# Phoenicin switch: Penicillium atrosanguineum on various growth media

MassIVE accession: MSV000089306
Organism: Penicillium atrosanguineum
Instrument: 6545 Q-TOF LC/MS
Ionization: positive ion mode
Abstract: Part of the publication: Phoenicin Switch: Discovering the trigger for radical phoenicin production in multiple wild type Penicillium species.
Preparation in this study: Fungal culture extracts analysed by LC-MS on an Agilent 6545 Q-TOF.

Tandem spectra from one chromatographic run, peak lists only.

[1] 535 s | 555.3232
trace	385.1991; 491.3149; 269.0805; 270.0887; 281.0798; 55.0538; 367.1929; 283.0987; 379.1885
minor	381.2060; 271.0955; 510.3322
major	397.2007
dominant	509.3258

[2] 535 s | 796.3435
trace	307.1545; 441.1725; 213.1030; 379.3381; 459.1882; 746.3140; 778.3352; 378.3188
major	796.3546; 458.1824
dominant	440.1720

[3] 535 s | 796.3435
trace	240.0754; 441.1774; 422.1599; 83.0830; 60.0433; 207.0625; 296.2575
minor	185.1073
major	289.1430; 228.0760; 440.1701; 307.1530
dominant	213.1024

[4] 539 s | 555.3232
trace	256.0740; 271.0919; 257.0769; 381.2080; 333.7450
minor	491.3145; 385.2035; 425.2320; 299.0911; 178.0063; 398.2039; 147.0778
major	397.1996
dominant	509.3265

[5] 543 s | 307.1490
trace	189.0538; 188.0776; 261.1476; 201.0536; 55.0542; 290.1449; 191.0311
minor	175.0387; 271.1335; 187.0392
dominant	289.1439

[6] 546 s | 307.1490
trace	261.1420; 189.0550; 163.0389; 57.0682; 135.0813; 110.1058; 55.0546; 193.0511; 307.1526
minor	175.0388; 271.1311; 187.0384
dominant	289.1434

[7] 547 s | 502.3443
minor	173.0930; 83.0844; 409.3104; 309.2158; 215.1766; 147.0780; 175.1131; 57.0682; 311.2420; 394.3132
major	383.2914; 484.3412
dominant	427.3213; 502.3509

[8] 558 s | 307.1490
trace	81.0695; 83.0848; 193.1541
minor	175.0389; 271.1320; 261.1476; 187.0392; 189.0552
dominant	289.1428

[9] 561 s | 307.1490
trace	81.0673; 137.0243; 121.0643; 261.1445; 55.0524; 289.1852; 221.1520; 215.0752
minor	271.1316; 187.0351; 201.0536; 189.0540
major	175.0370
dominant	289.1433

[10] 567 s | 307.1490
trace	187.0364; 43.0541; 261.1493; 191.0331; 243.1332; 173.0245; 150.0307; 290.1432; 123.0077; 123.0384
minor	175.0381; 271.1343; 189.0551
dominant	289.1425

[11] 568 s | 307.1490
trace	55.0523; 201.0531; 261.1498; 187.0392; 67.0521; 229.0826; 307.1467; 93.0688; 90.0441; 201.1267
minor	175.0386; 271.1336; 189.0548
dominant	289.1427

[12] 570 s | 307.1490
trace	290.1442; 251.1802; 289.2912; 175.0398; 289.8772; 289.2559
minor	271.1329; 193.0458
dominant	307.1535; 289.1425

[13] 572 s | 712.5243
minor	496.4506; 262.2535; 516.4767; 276.2682; 533.4763; 245.2238; 259.2411; 238.2158; 277.2508; 352.2846; 695.5269
dominant	532.4708; 694.5230; 514.4626

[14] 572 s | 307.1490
trace	261.1479; 189.0551; 307.1499; 193.0487; 290.1501; 272.1353; 201.0535; 205.0477
minor	271.1329; 175.0392; 187.0740; 187.0404
dominant	289.1427

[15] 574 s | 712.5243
trace	550.4845; 514.4574; 533.4733; 516.4760; 433.3800; 496.4408; 694.7917; 276.2685; 694.8104; 695.1926
minor	712.5284; 695.5222
major	532.4697
dominant	694.5256

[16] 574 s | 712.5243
minor	276.2664; 262.2542; 695.5238; 294.2786; 366.2989; 300.2909; 334.2687; 516.4805; 515.4628; 352.2820
major	514.4621; 496.4432
dominant	694.5212; 532.4707

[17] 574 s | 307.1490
trace	205.0515; 107.0875; 247.1316; 177.0920; 173.0243; 191.0363
minor	175.0384; 271.1325; 187.0379; 201.0530; 189.0513
dominant	289.1426

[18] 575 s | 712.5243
trace	106.0639
minor	496.4483; 252.2305; 695.5217; 245.2238; 516.4747; 484.4519; 468.4470; 107.0843; 533.4713
major	514.4605; 262.2530
dominant	532.4684; 694.5221

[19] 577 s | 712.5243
trace	238.2168; 101.0684
minor	496.4552; 695.5229; 262.2531; 252.2303; 484.4525; 259.2412; 233.2235; 300.2816; 276.2732
major	514.4597
dominant	532.4683; 694.5222

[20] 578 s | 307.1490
trace	205.0498; 290.1468; 181.0999; 176.0388; 177.0530; 217.0913; 289.2206; 207.0679
minor	271.1336; 175.0389; 187.0402; 215.0699; 193.0486
dominant	289.1432

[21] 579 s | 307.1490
trace	189.0548; 205.0522; 176.0425; 43.0538; 289.1095; 55.0546; 271.7305; 261.1464; 163.0379
minor	271.1312; 187.0361; 175.0380; 201.0532
dominant	289.1423

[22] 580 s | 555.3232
trace	487.1747
minor	270.0874; 271.0963; 256.0715; 379.1899; 491.3171; 294.0888; 394.2097; 256.2115; 133.0641; 383.1888
major	397.2000; 381.2051
dominant	509.3267

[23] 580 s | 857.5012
trace	615.4941; 575.5010; 83.0854; 823.3599; 398.0966; 597.4841; 239.2310; 854.1884; 852.6940
minor	283.0182
dominant	857.5136

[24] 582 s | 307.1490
trace	272.1350; 187.0365; 55.0548; 205.0889; 203.0673; 187.1733; 291.3577
minor	271.1344; 175.0388; 290.1431; 221.1540
dominant	289.1423

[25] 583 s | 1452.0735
trace	546.4883; 727.4530; 546.9324; 366.2991; 528.4766; 1434.0873; 728.2363; 709.5456; 727.7047
minor	564.4972; 727.5517
major	708.5369; 1452.0928
dominant	726.5509

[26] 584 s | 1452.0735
trace	528.4777; 727.4836; 510.4692; 710.3375; 708.9841; 708.6345; 546.8112; 709.2969
minor	546.4867; 709.5367; 564.4982; 727.5534
dominant	708.5399; 726.5495

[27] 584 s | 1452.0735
trace	709.5459; 366.2979; 259.2419; 348.2892; 252.2321; 512.4766; 690.5256; 530.4952; 456.3260
minor	528.4765; 276.2666; 510.4640
major	546.4860
dominant	708.5399

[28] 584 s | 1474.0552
trace	749.6282; 748.6160
minor	748.8052; 749.5336
dominant	1474.0720; 748.5297

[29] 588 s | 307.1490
trace	161.1342; 55.0531; 121.0987; 272.1330; 215.0700; 201.0533; 261.1477; 290.1441; 191.0355; 147.0443
minor	175.0403; 271.1330; 189.0521
dominant	289.1438

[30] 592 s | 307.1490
trace	69.0682; 207.0666; 215.0650; 289.1968; 288.1929; 186.1441
minor	271.1328; 175.0397; 201.0565; 191.0345
dominant	289.1426

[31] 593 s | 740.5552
trace	524.4877; 259.2401; 561.5137; 276.2667; 560.7511; 285.2604; 294.2733; 525.4750
minor	723.5563; 578.5157; 542.4925; 740.5639
major	560.5027
dominant	722.5563

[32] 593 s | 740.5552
trace	561.5082; 496.4753; 284.2547
minor	524.4812; 380.3150; 276.2682; 266.2446; 259.2411; 723.5563; 322.2722; 544.4968
major	542.4897
dominant	722.5538; 560.5022

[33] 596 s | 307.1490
trace	201.0532; 203.0724; 289.7732; 289.3203; 159.1184; 289.8438
minor	271.1326; 189.0546; 173.0242
major	175.0377
dominant	289.1424

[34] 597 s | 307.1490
trace	289.2980; 290.1501; 289.2236; 266.1425
minor	193.0444; 271.1311
dominant	289.1425; 307.1526

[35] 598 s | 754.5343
minor	252.2289; 366.3007; 294.2744; 530.4883; 737.5292; 348.2838; 718.5255; 528.7625; 318.1396
major	546.4858; 528.4750; 276.2682; 510.4648
dominant	736.5337

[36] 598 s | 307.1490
trace	57.0680; 287.8205; 289.2439; 191.0320; 290.1439; 175.0353
minor	193.0485; 271.1337
dominant	289.1426; 307.1529

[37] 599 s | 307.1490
trace	193.0488; 201.0536; 145.0629; 290.1414; 152.0454; 137.0240; 259.1331; 290.0674
minor	175.0390; 271.1329; 55.0542; 187.0402; 189.0549
dominant	289.1434

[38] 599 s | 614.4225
trace	520.3398
minor	596.2850; 186.2205; 340.3126; 302.1395
major	101.0694
dominant	60.0435; 102.0901

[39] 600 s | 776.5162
trace	506.3087; 730.8328; 147.1153; 86.0606; 201.0360; 568.4656; 552.4758; 348.2851; 730.8608; 524.3137; 528.4693
minor	463.3030; 731.5268
dominant	730.5217

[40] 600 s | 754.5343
trace	736.4218; 74.0610; 738.0261; 710.0441; 737.3100
minor	528.4777; 737.5311; 709.5378; 547.4856; 574.5203; 529.4783
dominant	736.5374; 546.4860; 708.5405

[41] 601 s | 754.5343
minor	366.3011; 85.0286; 348.2893; 574.5115; 252.2329; 530.4910; 270.2394; 410.0071
major	708.5353; 510.4648; 276.2670
dominant	736.5383; 528.4789; 546.4863

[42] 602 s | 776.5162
trace	493.2811; 758.5121; 488.2975; 464.3046; 506.3144; 203.0525; 771.9641; 731.8043
minor	463.3044; 276.2672; 731.5259; 157.0968; 732.5334
dominant	730.5222

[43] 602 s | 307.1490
trace	219.0619; 123.1161; 107.0839; 43.0528; 187.0400; 201.0540; 176.0423; 307.1525; 261.1474
minor	175.0366; 271.1342; 290.1437; 191.0320
dominant	289.1433

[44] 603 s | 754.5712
trace	56.0492
minor	276.2670; 280.2635; 259.2411; 394.3286; 376.3217; 737.5708; 558.5231; 575.5240; 294.2791
major	556.5064; 538.4976
dominant	736.5690; 574.5184

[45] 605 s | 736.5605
minor	83.0857; 538.5024; 394.3307; 539.4994; 574.5144; 280.2628; 390.3307; 334.3133; 276.2678; 557.5156; 95.0837
major	558.5223
dominant	736.5682; 556.5084

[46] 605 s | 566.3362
trace	523.3486; 140.0467; 449.8890; 522.6609; 250.1186; 523.1904; 359.1848
minor	248.0856; 249.0965; 140.0308; 520.3391; 405.3154
dominant	566.3425; 522.3562

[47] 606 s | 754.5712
trace	340.2860; 376.3235; 294.2827
minor	538.4976; 276.2665; 280.2611; 394.3325; 558.5236; 737.5759; 259.2418; 575.5233
major	556.5070
dominant	736.5713; 574.5176

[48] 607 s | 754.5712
trace	556.5108; 575.5222; 737.1346; 276.2673; 737.0033; 280.2568; 338.2672; 394.3235; 538.4988; 736.4404
minor	592.5272; 737.5687
major	574.5203
dominant	736.5726

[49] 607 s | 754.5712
trace	539.5062; 336.2940; 197.0790
minor	538.5015; 280.2630; 394.3307; 737.5806; 276.2670; 259.2428; 376.3194; 557.5137
major	556.5076
dominant	736.5728; 574.5188

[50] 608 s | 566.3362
trace	155.0434; 135.0815; 250.1073; 520.3366; 248.0879; 69.0679
minor	184.0702; 187.1466; 93.0698; 449.3095
major	522.3512; 140.0307; 95.0331
dominant	249.0955

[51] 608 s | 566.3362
minor	248.0881; 291.2084; 133.0599; 95.0835; 234.0724; 177.0893; 184.0699; 377.2439; 548.3234; 449.2970
major	95.0333; 69.0680
dominant	249.0968; 140.0304

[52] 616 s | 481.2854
trace	284.1407; 190.1683; 69.0709; 381.2456; 464.1852
minor	81.0691; 325.2123; 339.1907; 161.1334; 109.0998; 67.0522; 296.2151
major	481.2922
dominant	355.2234

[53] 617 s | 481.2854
trace	379.2572; 355.7003; 69.0737; 167.0662; 146.0745
minor	150.0979; 281.1142; 453.2982; 103.0375; 121.0982; 269.1497; 325.2123
major	481.2922
dominant	355.2231

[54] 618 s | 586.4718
trace	522.3008; 523.3084
minor	236.1246; 88.0737; 84.0434; 429.2527; 568.4717
dominant	586.4757

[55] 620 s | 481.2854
trace	453.2871; 353.3709; 354.8343
minor	447.2899; 149.0544; 427.2930
major	481.2916
dominant	355.2218

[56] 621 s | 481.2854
trace	96.0872
minor	177.0526; 69.0680; 281.1136; 395.1505; 383.2527; 261.1307
major	481.2924
dominant	355.2236

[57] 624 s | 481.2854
trace	325.2124; 356.2285; 394.2849; 355.9350; 463.2772; 453.2922; 463.3141; 355.2906; 95.0736; 267.2651; 150.0602; 186.2225
major	355.2237
dominant	481.2902

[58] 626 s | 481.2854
trace	463.2841; 356.2288; 355.2917; 355.9614; 356.1897
minor	453.2965
major	355.2227
dominant	481.2919

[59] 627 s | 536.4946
trace	501.4824; 344.2246; 519.9623; 518.9534; 520.2297; 518.8353; 519.0867
minor	262.2496; 519.4908; 500.4691
dominant	518.4936

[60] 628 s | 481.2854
trace	281.1485; 325.2127; 436.3349; 464.3050; 299.8192; 237.1307
minor	355.2239
dominant	481.2900

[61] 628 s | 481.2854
trace	453.2891; 356.2936
minor	325.2072; 356.2249
dominant	481.2919; 355.2246

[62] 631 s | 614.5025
minor	187.2248; 101.0833
major	513.3470
dominant	180.0645; 186.2195; 262.2489

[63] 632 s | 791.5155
trace	537.3033; 137.1292; 153.0915; 279.1985; 467.2958; 537.1556; 380.3349
minor	535.2849; 511.2878; 615.4935; 81.0693; 159.0652; 359.2592
dominant	791.5247

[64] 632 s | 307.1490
trace	217.0818; 187.0356; 188.0436; 175.1465; 55.0546; 289.3110
minor	271.1324; 189.0543; 91.0528
major	175.0382
dominant	289.1413

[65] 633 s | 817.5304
trace	171.1490; 507.2956; 538.2989; 340.2922; 509.3080; 537.9728; 514.3968; 187.0626; 652.4664; 81.0723
minor	537.2982; 535.2834; 641.5138
dominant	817.5414

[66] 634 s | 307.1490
trace	290.1449; 198.7953; 179.0304; 191.0653; 307.1468
minor	189.0546; 163.0346; 147.0784; 221.1517; 187.0389
major	271.1319; 175.0377
dominant	289.1435

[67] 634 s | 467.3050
minor	149.0584; 186.2235; 150.0644
major	166.0589
dominant	467.3117

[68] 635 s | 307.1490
trace	243.1024
minor	271.1324
dominant	289.1433; 307.1530

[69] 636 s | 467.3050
minor	186.2194; 325.2499; 210.0263; 422.1217; 437.2999
dominant	467.3094

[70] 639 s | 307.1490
trace	177.0527; 261.1485; 149.0289; 191.0368; 200.0448; 217.0867; 272.0262
minor	271.1325; 175.0384; 187.0365; 55.0547; 201.0531
dominant	289.1435

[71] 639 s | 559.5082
minor	341.2941
dominant	60.0433; 83.0826; 97.0992; 105.0658

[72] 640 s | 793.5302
trace	689.5362; 775.5304; 186.2145; 57.0680; 538.3033; 195.0021; 659.5304; 250.2550; 339.2920; 512.2965
minor	537.3051; 617.5124; 511.2872
dominant	793.5400

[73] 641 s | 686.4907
trace	586.4285; 59.0591; 60.0447; 530.3676; 585.4308
minor	686.4995; 102.0901
dominant	101.0698

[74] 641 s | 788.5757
trace	202.2161; 784.4687; 314.2802; 596.0873; 415.2690
minor	313.2730; 489.3006; 595.5267; 577.5215; 441.2797; 101.0702
major	339.2879
dominant	788.5862

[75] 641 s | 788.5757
trace	317.2422; 321.2856; 577.9537; 313.3022
minor	578.5167; 265.2531; 441.2859; 314.2738; 489.3075; 515.3299
dominant	313.2708; 577.5157; 339.2868

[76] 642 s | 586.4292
trace	475.3207; 133.1003; 101.0692; 530.3422; 474.4275; 531.1568; 471.4886; 530.8055; 352.1956
minor	302.1393; 474.9397
major	474.3109
dominant	530.3734; 586.4374

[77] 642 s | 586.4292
trace	475.7844
minor	57.0680; 306.1233; 227.7714; 147.1152; 363.1855; 362.2617; 226.0999; 41.0380; 364.3181; 282.1574
major	362.1847
dominant	418.2496; 474.3098

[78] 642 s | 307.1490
minor	173.0197; 271.1313; 193.0526; 175.0393
dominant	289.1427

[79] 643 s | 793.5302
trace	382.3534; 69.0713; 538.3029; 60.0431; 601.4276; 659.5129
minor	617.5121; 361.2695; 187.1019; 335.2490; 139.1116; 511.2762
major	537.2982
dominant	793.5417

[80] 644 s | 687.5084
trace	59.0588; 600.4191; 628.4922; 587.4479; 531.3760; 589.5189
minor	586.4402
major	101.0695
dominant	102.0906; 687.5143; 60.0432

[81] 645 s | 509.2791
trace	251.1745; 491.2876; 366.2596; 506.8452; 339.1961; 464.2762; 355.3294; 177.0527; 327.1167
minor	325.2071; 356.2258
major	463.2804; 355.2247
dominant	509.2860

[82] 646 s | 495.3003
minor	172.8667
major	324.2472
dominant	205.1165; 243.1061; 213.1279; 161.1339; 449.3055

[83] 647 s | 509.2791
trace	354.9839; 315.2309; 465.9444
minor	177.0536; 354.2091; 468.3123
major	463.2808; 355.2231
dominant	509.2857

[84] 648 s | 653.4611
minor	317.2098; 650.3854
major	335.2615; 383.1376
dominant	67.0547; 101.0668; 373.2374

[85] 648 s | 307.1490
trace	279.1640; 175.0393; 289.2318
minor	271.1271; 193.0503; 201.0533
dominant	289.1427; 307.1520

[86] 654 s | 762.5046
major	60.0438
dominant	102.0903; 101.0703; 762.5121

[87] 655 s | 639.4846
minor	636.2271; 246.1711; 421.2514
major	186.2231; 572.4000; 101.0694; 243.1383
dominant	639.4934; 57.0336; 359.2556

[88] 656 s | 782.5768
trace	343.2580; 709.5543; 415.2807; 723.5103; 428.3087; 57.0317; 393.2973
minor	708.5511; 696.5210; 782.5831; 113.0595; 207.9979; 142.1239
dominant	695.5184

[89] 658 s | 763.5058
trace	59.0593
minor	102.0907; 60.0436
dominant	101.0704

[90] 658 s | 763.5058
trace	59.0597
minor	60.0436; 102.0906
dominant	101.0704

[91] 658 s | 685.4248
major	543.8657
dominant	533.3441
